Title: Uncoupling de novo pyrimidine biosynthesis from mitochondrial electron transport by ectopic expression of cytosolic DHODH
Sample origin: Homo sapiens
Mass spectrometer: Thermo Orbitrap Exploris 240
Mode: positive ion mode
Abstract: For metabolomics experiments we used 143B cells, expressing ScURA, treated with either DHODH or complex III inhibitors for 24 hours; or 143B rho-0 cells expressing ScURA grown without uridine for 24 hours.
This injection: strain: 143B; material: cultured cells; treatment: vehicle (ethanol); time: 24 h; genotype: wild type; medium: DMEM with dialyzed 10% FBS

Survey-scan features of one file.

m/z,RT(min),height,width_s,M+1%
182.081,7.30,2.7e5,15,-
385.155,7.30,2.5e5,6,-
233.113,7.30,1.8e5,6,-
215.128,7.30,1.8e5,9,-
227.201,7.30,1.7e5,8,-
574.129,7.31,9.7e5,4,-
195.123,7.31,8.8e5,18,-
526.198,7.31,7.8e5,5,-
389.180,7.31,7.7e5,6,-
284.107,7.31,6.0e5,6,-
221.019,7.31,5.4e5,7,-
433.088,7.31,4.8e5,4,-
456.056,7.31,3.4e5,6,-
576.125,7.31,3.4e5,4,-
240.144,7.31,2.4e5,22,-
258.328,7.31,2.2e5,9,-
89.060,7.31,1.3e5,12,-
277.084,7.33,6.7e5,7,-
362.084,7.33,4.7e5,6,-
60.081,7.33,4.4e5,7,-
427.161,7.33,4.4e5,5,-
226.927,7.33,4.3e5,10,-
134.081,7.34,1.5e5,8,-
151.097,7.36,6.7e5,452,-
250.051,7.36,4.5e5,8,-
148.043,7.36,3.0e5,7,-
183.160,7.36,2.1e5,6,-
217.107,7.36,1.3e5,12,-
239.139,7.37,1.2e6,18,-
194.102,7.37,8.5e5,14,-
284.080,7.37,6.8e5,9,-
176.092,7.37,4.9e5,16,-
168.069,7.37,4.5e5,4,-
194.118,7.37,3.9e5,21,-
133.074,7.37,3.2e5,8,-
306.181,7.37,3.2e5,12,-
267.196,7.37,1.6e5,4,-
193.134,7.37,1.5e5,6,-
811.113,7.37,1.3e5,6,-
231.098,7.37,1.2e5,6,-
126.022,7.39,8.2e5,6,-
72.081,7.39,2.6e5,17,-
148.004,7.39,1.8e5,4,-
225.196,7.39,1.4e5,16,-
251.069,7.39,1.3e5,9,-
214.102,7.39,9.4e4,6,-
400.244,7.39,8.4e4,9,-
116.071,7.40,9.3e5,6,-
146.165,7.40,7.6e5,31,-
348.071,7.40,4.4e5,24,-
100.112,7.40,2.0e5,12,-
328.187,7.40,1.8e5,6,-
789.132,7.40,1.8e5,5,-
827.906,7.40,1.8e5,5,-
373.172,7.40,1.1e5,5,-
286.238,7.40,1.1e5,11,-
139.123,7.40,1.0e5,6,-
210.134,7.40,8.0e4,10,-
251.124,7.42,1.0e6,10,10
686.099,7.42,7.6e5,10,27
854.580,7.42,2.1e5,5,-
285.206,7.42,1.0e5,7,-
378.285,7.42,9.9e4,10,-
133.086,7.42,7.0e4,6,-
147.073,7.44,1.0e6,5,-
282.155,7.44,1.1e5,7,-
213.101,7.44,8.1e4,6,-
832.169,7.44,6.9e4,4,-
241.155,7.45,3.4e5,20,-
148.083,7.45,3.3e5,5,-
185.032,7.45,2.9e5,9,-
298.097,7.45,2.7e5,10,-
340.154,7.45,2.2e5,23,-
308.280,7.45,2.0e5,417,-
498.124,7.45,1.6e5,10,-
220.133,7.45,8.2e4,9,-
405.210,7.47,8.1e5,14,19
235.634,7.47,4.1e5,7,-
152.032,7.47,2.9e5,20,-
191.040,7.47,2.6e5,14,-
275.135,7.47,1.3e5,8,-
254.160,7.48,2.2e5,7,-
315.128,7.48,2.0e5,12,-
587.176,7.48,2.0e5,9,-
130.086,7.48,1.6e5,10,-
332.186,7.48,1.4e5,7,-
241.216,7.48,1.2e5,11,-
470.261,7.48,1.0e5,7,-
565.194,7.48,1.0e5,6,-
241.180,7.48,9.4e4,7,-
289.049,7.48,7.2e4,8,-
827.998,7.50,4.2e5,8,-
828.088,7.50,4.1e5,7,-
541.161,7.50,1.8e5,9,-
251.186,7.50,1.3e5,5,-
279.159,7.50,8.5e4,11,-
759.331,7.51,2.3e5,10,-
308.103,7.51,2.0e5,9,-
659.140,7.51,1.3e5,7,-
352.055,7.51,1.1e5,6,-
520.183,7.51,1.1e5,8,-
396.332,7.51,9.6e4,10,-
637.157,7.53,5.3e5,8,22
112.087,7.53,1.4e5,14,-
196.126,7.53,1.4e5,13,-
90.091,7.53,1.2e5,11,-
147.061,7.54,3.8e5,10,-
147.099,7.54,3.6e5,6,-
454.160,7.54,3.1e5,16,-
308.079,7.54,2.8e5,17,-
294.149,7.54,2.2e5,11,-
246.181,7.54,2.0e5,7,-
175.097,7.54,1.8e5,28,-
184.181,7.54,1.7e5,6,-
372.223,7.54,1.0e5,10,-
311.099,7.54,8.5e4,5,-
828.179,7.56,5.6e5,5,-
346.047,7.56,2.9e5,15,-
510.080,7.56,2.1e5,12,-
283.191,7.56,8.4e4,10,-
147.055,7.58,2.3e5,14,-
477.162,7.58,1.6e5,10,-
360.160,7.58,1.4e5,13,-
147.120,7.58,1.1e5,7,-
130.054,7.59,8.1e5,14,-
151.048,7.59,2.7e5,19,-
130.059,7.59,2.7e5,10,-
130.042,7.59,2.2e5,14,-
146.081,7.59,2.0e5,19,-
344.228,7.59,1.2e5,15,-
371.047,7.59,1.1e5,14,-
349.065,7.61,7.1e5,7,-
130.070,7.61,2.1e5,8,-
759.082,7.61,2.1e5,11,88
387.153,7.61,2.0e5,13,-
585.284,7.61,1.9e5,5,-
77.023,7.61,1.7e5,13,-
131.070,7.61,1.6e5,57,-
246.018,7.61,1.5e5,12,-
230.114,7.61,1.4e5,10,-
171.076,7.62,9.7e5,14,11
495.135,7.62,6.0e5,9,-
244.023,7.62,3.6e5,11,-
351.061,7.62,1.8e5,10,-
387.199,7.62,1.2e5,10,-
131.047,7.64,7.9e5,12,-
225.054,7.64,6.4e5,12,-
497.130,7.64,2.7e5,7,-
80.050,7.64,2.5e5,10,-
75.032,7.64,1.8e5,10,-
155.154,7.64,1.4e5,12,-
74.024,7.64,1.2e5,6,-
147.084,7.65,9.3e5,7,-
84.044,7.65,3.4e5,10,-
240.144,7.65,2.4e5,23,-
100.039,7.65,1.5e5,20,-
73.902,7.65,1.2e5,14,-
73.791,7.67,5.5e5,12,-
542.069,7.67,2.1e5,12,-
132.102,7.68,5.7e5,18,-
130.055,7.68,3.7e5,11,-
386.069,7.68,2.0e5,15,-
298.957,7.68,1.8e5,10,-
146.092,7.68,1.6e5,6,-
312.165,7.68,1.5e5,16,-
130.057,7.68,1.3e5,10,-
179.048,7.70,3.1e5,17,-
268.139,7.70,2.0e5,39,-
848.187,7.70,1.8e5,7,-
340.028,7.71,3.8e5,10,-
359.168,7.71,2.7e5,13,-
365.106,7.71,2.1e5,18,-
759.247,7.71,1.8e5,7,-
77.023,7.71,1.6e5,4,-
144.982,7.73,2.7e5,31,-
352.125,7.73,2.4e5,10,-
90.091,7.73,1.4e5,15,-
264.048,7.75,5.4e5,10,-
441.176,7.75,2.3e5,9,-
184.063,7.76,7.2e5,7,-
360.150,7.76,7.0e5,13,19
828.271,7.76,4.0e5,16,-
847.183,7.76,3.5e5,9,-
330.143,7.76,1.9e5,11,-
487.073,7.76,1.6e5,7,-
674.224,7.78,2.6e5,7,-
240.144,7.78,2.4e5,22,-
77.023,7.78,2.0e5,4,-
179.091,7.78,1.8e5,9,-
325.113,7.78,1.7e5,4,-
473.139,7.78,1.6e5,12,-
99.055,7.78,1.3e5,8,-
263.050,7.79,7.5e5,16,31
179.049,7.79,4.2e5,12,-
551.124,7.79,2.8e5,11,-
548.172,7.79,2.1e5,11,-
177.033,7.79,1.6e5,9,-
125.000,7.81,6.7e5,7,-
308.100,7.81,3.0e5,14,-
827.998,7.81,3.0e5,14,-
98.984,7.81,2.5e5,8,-
298.186,7.81,1.3e5,7,-
309.089,7.82,5.4e5,19,-
893.445,7.82,3.8e5,12,-
798.241,7.82,3.4e5,11,-
168.123,7.82,2.3e5,14,-
820.223,7.82,2.1e5,6,-
226.180,7.82,1.7e5,13,-
490.177,7.82,1.5e5,10,-
116.034,7.82,1.0e5,7,-
190.071,7.84,1.1e6,10,-
87.055,7.84,3.3e5,9,-
828.363,7.84,3.2e5,9,-
827.906,7.84,3.0e5,11,-
306.076,7.84,2.7e5,20,-
88.076,7.84,2.4e5,45,-
77.023,7.84,2.2e5,5,-
470.144,7.84,2.0e5,13,-
860.824,7.84,2.0e5,10,-
101.060,7.84,1.4e5,10,-
361.183,7.85,5.6e5,12,-
87.044,7.85,5.5e5,12,-
829.771,7.85,4.8e5,7,-
759.168,7.85,4.8e5,9,-
148.056,7.85,4.5e5,7,-
893.522,7.85,4.3e5,16,-
637.157,7.85,3.4e5,9,-
172.060,7.85,2.5e5,9,-
829.629,7.85,2.1e5,9,-
76.021,7.85,2.0e5,23,-
146.981,7.85,1.3e5,7,-
163.133,7.85,9.4e4,10,-
519.179,7.87,5.9e5,31,-
86.060,7.87,5.6e5,12,-
364.011,7.87,2.0e5,8,-
213.095,7.87,1.9e5,12,-
214.099,7.87,1.7e5,21,-
535.121,7.87,1.5e5,7,-
118.086,7.88,7.7e5,13,-
545.129,7.88,2.6e5,4,-
493.153,7.88,2.3e5,11,-
233.059,7.88,1.9e5,24,-
523.147,7.90,5.0e5,7,-
198.052,7.90,4.7e5,10,-
269.211,7.90,2.5e5,19,-
306.181,7.90,2.3e5,14,-
105.074,7.90,2.3e5,8,-
131.034,7.90,2.2e5,10,-
238.129,7.90,1.8e5,17,-
238.045,7.92,3.0e5,6,-
166.107,7.92,1.8e5,17,-
547.077,7.92,1.7e5,14,-
378.285,7.92,1.2e5,20,-
777.341,7.93,4.4e5,6,-
861.056,7.93,4.1e5,6,-
696.206,7.93,3.3e5,14,-
184.051,7.93,2.4e5,14,-
158.165,7.93,2.0e5,39,-
706.214,7.93,1.9e5,7,-
425.045,7.93,1.9e5,16,-
272.258,7.93,1.7e5,8,-
336.275,7.93,1.6e5,8,-
335.279,7.93,9.9e4,7,-
195.123,7.95,1.1e6,419,-
737.382,7.95,4.3e5,6,-
184.106,7.96,6.1e5,16,-
353.109,7.96,4.9e5,12,-
421.111,7.96,4.0e5,7,-
184.039,7.98,1.0e6,9,-
98.985,7.98,5.9e5,17,-
351.033,7.98,3.5e5,7,-
222.029,7.98,3.4e5,18,-
861.209,7.98,2.8e5,13,-
327.008,7.98,2.2e5,27,-
297.588,7.99,4.5e5,11,-
187.126,7.99,3.6e5,9,-
777.419,7.99,3.4e5,9,-
245.007,7.99,2.7e5,6,-
395.599,7.99,2.1e5,9,-
380.301,7.99,1.7e5,14,-
120.102,7.99,1.5e5,9,-
148.063,8.01,1.2e6,10,19
86.096,8.01,9.0e5,16,-
226.926,8.01,6.1e5,13,-
148.065,8.01,4.2e5,9,-
71.073,8.01,2.0e5,6,-
60.081,8.01,1.8e5,10,-
641.739,8.02,5.7e5,6,-
60.044,8.02,4.8e5,12,-
339.108,8.02,3.8e5,11,-
386.113,8.02,3.5e5,7,-
592.162,8.02,3.0e5,6,-
300.202,8.02,2.7e5,375,-
247.227,8.02,2.6e5,389,-
304.187,8.02,2.6e5,12,-
91.784,8.02,2.1e5,9,-
561.197,8.04,6.2e5,6,45
736.714,8.04,5.7e5,7,121
733.272,8.04,4.0e5,6,-
652.730,8.04,3.2e5,6,-
395.099,8.04,3.1e5,7,-
183.815,8.04,1.9e5,7,-
634.197,8.04,1.6e5,8,-
125.000,8.05,1.2e6,13,-
91.785,8.05,7.3e5,11,-
480.655,8.05,4.1e5,6,-
168.123,8.05,2.1e5,16,-
256.176,8.05,2.1e5,38,-
63.092,8.05,2.0e5,10,-
179.092,8.05,1.9e5,14,-
578.228,8.07,1.2e6,7,20
572.188,8.07,6.5e5,11,-
377.151,8.07,6.4e5,10,-
893.445,8.07,4.3e5,7,-
61.134,8.07,2.7e5,7,-
132.102,8.07,2.2e5,36,-
328.197,8.09,2.3e5,31,-
893.290,8.10,3.8e5,9,-
226.928,8.10,3.4e5,6,-
86.060,8.10,2.8e5,38,-
582.211,8.10,2.1e5,6,-
381.151,8.12,4.9e5,6,-
381.104,8.12,2.1e5,5,-
254.160,8.12,1.9e5,135,-
234.077,8.12,1.6e5,19,-
149.081,8.12,1.1e5,27,-
359.169,8.13,9.2e5,6,-
162.076,8.13,7.0e5,9,-
799.480,8.13,4.7e5,8,-
777.573,8.13,4.1e5,10,-
208.170,8.13,4.1e5,418,-
861.132,8.13,3.9e5,9,-
118.086,8.13,2.3e5,89,-
264.055,8.13,1.8e5,7,-
268.139,8.13,1.7e5,31,-
146.081,8.13,1.5e5,35,-
548.172,8.13,1.4e5,6,-
198.085,8.15,7.7e5,6,-
284.171,8.15,3.7e5,491,-
176.055,8.15,2.4e5,9,-
893.522,8.15,2.0e5,18,-
158.092,8.15,1.5e5,8,-
350.290,8.15,1.4e5,52,-
87.044,8.15,1.3e5,6,-
112.087,8.15,1.0e5,12,-
428.180,8.16,4.1e5,12,-
813.137,8.16,3.6e5,6,-
834.369,8.16,2.6e5,8,-
351.199,8.16,2.4e5,6,-
269.211,8.16,2.2e5,182,-
114.055,8.16,2.2e5,13,-
160.073,8.16,1.4e5,7,-
297.243,8.16,1.2e5,159,-
791.155,8.18,1.1e6,11,26
113.071,8.18,9.1e5,9,-
115.087,8.18,5.3e5,9,-
860.901,8.18,2.9e5,7,-
387.191,8.18,2.8e5,6,-
861.288,8.18,2.7e5,7,-
829.628,8.18,2.3e5,7,-
416.112,8.18,9.7e4,10,-
171.149,8.19,7.7e5,426,-
893.677,8.19,3.1e5,9,-
70.065,8.19,2.2e5,13,-
518.220,8.19,1.5e5,7,-
776.031,8.19,1.4e5,16,-
588.076,8.19,1.2e5,9,-
186.078,8.21,1.2e6,4,-
67.566,8.21,8.2e5,5,-
755.142,8.21,5.9e5,10,25
177.100,8.21,4.2e5,8,-
116.071,8.21,3.6e5,20,-
783.185,8.21,3.5e5,8,-
470.144,8.21,2.5e5,16,-
175.097,8.21,1.6e5,363,-
713.132,8.21,1.5e5,15,-
133.097,8.21,1.3e5,6,-
241.216,8.21,1.0e5,120,-
184.057,8.21,9.7e4,10,-
184.095,8.21,9.5e4,7,-
485.130,8.23,3.5e5,15,-
345.106,8.23,3.4e5,8,-
329.005,8.23,2.1e5,44,-
840.700,8.23,2.1e5,8,-
835.943,8.23,1.5e5,10,-
166.107,8.23,1.2e5,363,-
129.066,8.23,8.4e4,9,-
893.753,8.24,1.8e5,18,-
836.863,8.24,1.5e5,10,-
838.034,8.24,1.4e5,9,-
331.002,8.24,7.8e4,7,-
838.116,8.26,2.3e5,7,-
892.292,8.26,1.9e5,8,-
489.193,8.26,1.5e5,14,-
101.079,8.27,2.0e5,383,-
448.166,8.27,1.4e5,19,-
344.228,8.27,1.3e5,194,-
396.332,8.27,1.0e5,371,-
340.028,8.27,8.9e4,12,-
67.566,8.29,9.4e5,5,-
